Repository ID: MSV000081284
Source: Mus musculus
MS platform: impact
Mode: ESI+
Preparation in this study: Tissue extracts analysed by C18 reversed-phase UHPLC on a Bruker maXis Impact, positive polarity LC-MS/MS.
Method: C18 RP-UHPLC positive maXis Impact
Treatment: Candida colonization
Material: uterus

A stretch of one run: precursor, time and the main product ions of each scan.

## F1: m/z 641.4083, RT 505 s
Peak m/z | INTENSITY
184.0735 | 3
283.2610 | 2
301.2105 | 2
311.2952 | 3
460.8268 | 2
638.3896 | 2
639.3915 | 23
641.4085 | 100

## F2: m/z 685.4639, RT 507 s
Peak m/z | INTENSITY
184.0722 | 3
283.2650 | 3
297.2766 | 5
311.2950 | 26
312.2996 | 11
327.2324 | 2
335.2186 | 2
336.2262 | 2
373.2371 | 2
391.2480 | 3
398.3604 | 7
399.3667 | 6
478.3312 | 3
682.6366 | 10
683.4470 | 5
683.6453 | 7
685.4637 | 100

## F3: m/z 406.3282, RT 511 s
Peak m/z | INTENSITY
184.0741 | 8
264.2699 | 5
321.2082 | 16
339.2199 | 100
340.2228 | 13
357.2311 | 43
358.2340 | 12
360.3268 | 8

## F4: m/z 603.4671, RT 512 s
Peak m/z | INTENSITY
104.1053 | 3
146.9819 | 4
184.0724 | 17
277.1443 | 5
299.1228 | 9
321.2080 | 14
339.2203 | 100
340.2267 | 19
357.1931 | 4
357.2317 | 30
358.2321 | 11
359.2365 | 3
543.3432 | 9
544.3447 | 3
601.4257 | 5

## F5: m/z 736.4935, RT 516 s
Peak m/z | INTENSITY
184.0725 | 100
185.0758 | 12
302.1731 | 3
381.2921 | 4
734.3974 | 4
734.5636 | 7
736.4959 | 100

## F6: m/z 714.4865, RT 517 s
Peak m/z | INTENSITY
184.0722 | 17
540.7848 | 4
710.9513 | 5
714.4836 | 100

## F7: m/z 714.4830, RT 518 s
Peak m/z | INTENSITY
117.0915 | 3
184.0719 | 12
280.1892 | 5
711.3926 | 3
714.4804 | 100

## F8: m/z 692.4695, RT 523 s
Peak m/z | INTENSITY
184.0721 | 5
311.2931 | 80
312.2971 | 7
669.4285 | 5
669.7532 | 4
689.4902 | 6
690.5181 | 3
692.4689 | 100

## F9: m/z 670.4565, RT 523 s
Peak m/z | INTENSITY
86.0956 | 2
184.0704 | 4
283.2618 | 36
284.2652 | 3
311.2943 | 25
312.2977 | 7
667.4536 | 2
668.4475 | 2
668.6201 | 17
670.4559 | 100

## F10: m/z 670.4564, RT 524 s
Peak m/z | INTENSITY
184.0732 | 4
283.2614 | 20
284.2626 | 3
311.2953 | 22
312.2945 | 3
389.2432 | 1
667.4216 | 2
668.4420 | 1
668.6202 | 8
670.4552 | 100

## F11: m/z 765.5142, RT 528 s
Peak m/z | INTENSITY
184.0718 | 52
185.0751 | 4
577.5204 | 3
762.4812 | 3
762.5973 | 3
765.5149 | 100

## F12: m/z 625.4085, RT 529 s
Peak m/z | INTENSITY
393.9696 | 2
475.9928 | 3
477.9871 | 5
540.0037 | 11
541.0092 | 3
558.0178 | 4
622.0265 | 100
623.0291 | 25
625.4080 | 2

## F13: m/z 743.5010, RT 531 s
Peak m/z | INTENSITY
86.0980 | 3
184.0719 | 45
341.2996 | 3
605.5499 | 6
740.4711 | 3
743.5014 | 100

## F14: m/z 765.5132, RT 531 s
Peak m/z | INTENSITY
184.0714 | 64
185.0733 | 14
313.2693 | 5
577.5167 | 12
578.5222 | 6
730.9932 | 5
762.5839 | 5
765.5160 | 100

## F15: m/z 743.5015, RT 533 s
Peak m/z | INTENSITY
184.0719 | 51
185.0784 | 6
743.5021 | 100

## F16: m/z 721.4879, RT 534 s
Peak m/z | INTENSITY
184.0722 | 23
490.8090 | 7
540.7864 | 5
558.7978 | 6
718.1343 | 3
718.4711 | 3
721.4876 | 100

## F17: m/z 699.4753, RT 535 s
Peak m/z | INTENSITY
184.0748 | 3
226.9499 | 4
311.2931 | 100
312.2958 | 22
313.2988 | 3
674.4276 | 2
696.6454 | 25
697.6514 | 12
699.4744 | 49

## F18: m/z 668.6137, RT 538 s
Peak m/z | INTENSITY
283.2618 | 100
284.2645 | 10
285.2676 | 3
311.2924 | 83
312.2968 | 22
317.2101 | 4
353.2275 | 3
644.7534 | 3
645.1207 | 2
665.4336 | 7
665.4948 | 31
666.4957 | 18
668.6147 | 33

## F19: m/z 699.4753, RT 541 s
Peak m/z | INTENSITY
311.2920 | 100
312.2954 | 24
313.2982 | 2
696.6461 | 24
697.6490 | 15
699.4743 | 45

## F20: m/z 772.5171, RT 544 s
Peak m/z | INTENSITY
86.0951 | 2
184.0711 | 100
185.0751 | 4
226.9481 | 6
756.5544 | 10
757.5476 | 4
772.5196 | 37

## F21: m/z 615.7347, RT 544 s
Peak m/z | INTENSITY
126.0544 | 11
144.0614 | 6
264.2661 | 14
265.2704 | 8
615.7329 | 100

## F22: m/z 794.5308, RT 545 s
Peak m/z | INTENSITY
86.0959 | 4
146.9798 | 10
184.0715 | 100
185.0739 | 6
341.3027 | 3
605.5473 | 8
606.5453 | 10
607.5581 | 6
613.4742 | 18
614.4893 | 9
615.4892 | 5
737.4659 | 21
738.4751 | 10
780.5474 | 8
794.5338 | 35

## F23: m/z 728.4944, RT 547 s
Peak m/z | INTENSITY
184.0720 | 14
430.8432 | 3
458.8326 | 3
708.1213 | 3
725.4949 | 3
726.5064 | 3
728.4938 | 100

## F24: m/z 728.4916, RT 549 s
Peak m/z | INTENSITY
161.1273 | 1
184.0726 | 8
458.8503 | 2
585.4857 | 2
708.1192 | 2
725.4630 | 1
725.5083 | 1
728.4940 | 100

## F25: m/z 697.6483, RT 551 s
Peak m/z | INTENSITY
226.9490 | 4
311.2914 | 100
312.2957 | 24
360.3194 | 25
361.3247 | 6
514.4525 | 3
638.4443 | 3
694.1162 | 4
694.4503 | 3
697.6439 | 10

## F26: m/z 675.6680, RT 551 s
Peak m/z | INTENSITY
111.1166 | 4
129.9847 | 4
184.0712 | 100
185.0717 | 5
226.9478 | 4
303.3044 | 7
321.3104 | 11
337.1018 | 19
338.3383 | 34
339.3382 | 11
649.4163 | 5
649.7627 | 4
650.4148 | 6
673.4417 | 5
673.7654 | 12
674.0970 | 13

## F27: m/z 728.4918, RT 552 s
Peak m/z | INTENSITY
184.0711 | 3
320.8590 | 1
500.7948 | 1
505.3324 | 1
726.5273 | 1
726.7784 | 1
728.4927 | 100

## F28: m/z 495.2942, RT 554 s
Peak m/z | INTENSITY
90.9756 | 5
158.9626 | 6
184.0712 | 1
226.9485 | 4
400.8369 | 2
495.2946 | 100

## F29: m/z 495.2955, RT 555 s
Peak m/z | INTENSITY
90.9767 | 12
158.9622 | 19
226.9479 | 15
400.8388 | 10
401.8426 | 4
493.3076 | 4
495.2954 | 100

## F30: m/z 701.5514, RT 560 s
Peak m/z | INTENSITY
158.9629 | 2
184.0706 | 100
185.0745 | 7
226.9489 | 13
311.2882 | 5
312.2920 | 6
313.2953 | 2
698.1227 | 12
698.4534 | 14
698.6493 | 3
698.7906 | 12
699.1215 | 5
699.4587 | 3

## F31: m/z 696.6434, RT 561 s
Peak m/z | INTENSITY
184.0701 | 40
311.2908 | 100
312.2913 | 15
313.3060 | 4
514.4592 | 4
694.5225 | 3
696.6404 | 23

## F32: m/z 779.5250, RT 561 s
Peak m/z | INTENSITY
146.9787 | 5
184.0698 | 54
430.8270 | 4
723.4965 | 4
723.5264 | 5
776.1641 | 12
776.5079 | 18
776.8353 | 15
777.1674 | 11
777.5726 | 3
779.5258 | 100

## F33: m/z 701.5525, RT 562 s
Peak m/z | INTENSITY
86.0953 | 2
124.9989 | 3
158.9632 | 4
184.0708 | 100
185.0744 | 6
226.9491 | 13
311.2911 | 5
312.2934 | 5
313.2922 | 2
698.1197 | 9
698.4529 | 18
698.7872 | 11
699.1208 | 5
699.4465 | 2

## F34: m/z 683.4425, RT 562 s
Peak m/z | INTENSITY
283.2646 | 6
297.2699 | 6
311.2916 | 28
312.3000 | 5
398.3616 | 7
681.0920 | 6
681.4247 | 6
683.4435 | 100

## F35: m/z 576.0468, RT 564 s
Peak m/z | INTENSITY
322.8614 | 5
330.8829 | 6
576.0438 | 100

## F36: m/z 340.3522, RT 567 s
Peak m/z | INTENSITY
88.0757 | 20
338.3341 | 6
340.3513 | 100

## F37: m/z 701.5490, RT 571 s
Peak m/z | INTENSITY
90.9774 | 3
124.9976 | 3
158.9605 | 8
184.0280 | 2
184.0701 | 100
185.0723 | 5
226.9473 | 23
262.2454 | 3
311.2925 | 6
312.2930 | 9
313.2969 | 4
362.9183 | 2
654.4224 | 2
698.6457 | 3

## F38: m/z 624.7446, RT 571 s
Peak m/z | INTENSITY
477.9814 | 4
539.9968 | 10
558.0081 | 4
622.0196 | 100
623.0236 | 16
624.7428 | 7

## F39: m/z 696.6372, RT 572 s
Peak m/z | INTENSITY
184.0693 | 25
311.2889 | 100
312.2930 | 19
313.3016 | 3
674.1123 | 3
692.7690 | 2
693.1096 | 3
693.4363 | 4
696.6362 | 27

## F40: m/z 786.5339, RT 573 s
Peak m/z | INTENSITY
95.0855 | 3
146.9803 | 4
164.0043 | 6
184.0699 | 97
185.0742 | 4
267.2074 | 3
267.2688 | 2
341.3026 | 5
420.8442 | 3
540.7750 | 3
558.7908 | 5
603.5219 | 7
604.5248 | 2
605.5403 | 12
606.5578 | 4
625.5095 | 3
626.5262 | 3
643.4605 | 4
644.4718 | 3
649.5077 | 3
741.4306 | 3
784.4822 | 5
786.5272 | 100

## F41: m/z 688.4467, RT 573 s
Peak m/z | INTENSITY
226.9477 | 7
685.4309 | 8
686.0710 | 4
688.4459 | 100

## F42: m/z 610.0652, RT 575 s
Peak m/z | INTENSITY
104.1055 | 4
184.0687 | 15
389.2464 | 4
608.4651 | 3
610.0632 | 100

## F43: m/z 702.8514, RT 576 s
Peak m/z | INTENSITY
158.9616 | 8
184.0700 | 100
185.0728 | 3
226.9471 | 49
294.9301 | 3
362.9181 | 5

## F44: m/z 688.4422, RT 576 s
Peak m/z | INTENSITY
685.4614 | 4
686.0922 | 5
688.4478 | 100

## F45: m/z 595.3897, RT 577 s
Peak m/z | INTENSITY
158.9602 | 4
184.8858 | 6
226.9466 | 4
252.8708 | 7
320.8547 | 4
330.8837 | 3
388.8443 | 3
460.8050 | 5
595.3866 | 100

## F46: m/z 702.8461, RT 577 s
Peak m/z | INTENSITY
90.9760 | 3
124.9994 | 2
158.9611 | 12
184.0698 | 100
185.0733 | 6
226.9464 | 38
362.9165 | 11
699.4086 | 4
700.4304 | 3

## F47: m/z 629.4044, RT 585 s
Peak m/z | INTENSITY
90.9746 | 3
104.1073 | 4
158.9606 | 5
218.9144 | 3
226.9464 | 10
400.8383 | 3
450.8068 | 6
625.5633 | 3
626.4365 | 4
627.8893 | 3
629.4083 | 100

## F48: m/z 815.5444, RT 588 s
Peak m/z | INTENSITY
120.9649 | 2
184.0676 | 34
207.9928 | 10
226.9456 | 4
673.5006 | 2
812.5165 | 2
813.4949 | 3
815.5426 | 100

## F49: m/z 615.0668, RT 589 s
Peak m/z | INTENSITY
158.9598 | 5
612.8934 | 4
613.4250 | 5
615.0649 | 100

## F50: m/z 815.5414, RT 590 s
Peak m/z | INTENSITY
184.0686 | 23
207.9930 | 9
226.9465 | 3
505.3228 | 2
812.4828 | 3
813.5365 | 2
813.6525 | 2
815.5457 | 100

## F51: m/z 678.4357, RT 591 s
Peak m/z | INTENSITY
297.2741 | 7
311.2860 | 9
675.3879 | 5
675.4389 | 7
675.4980 | 13
675.6744 | 7
678.4384 | 100
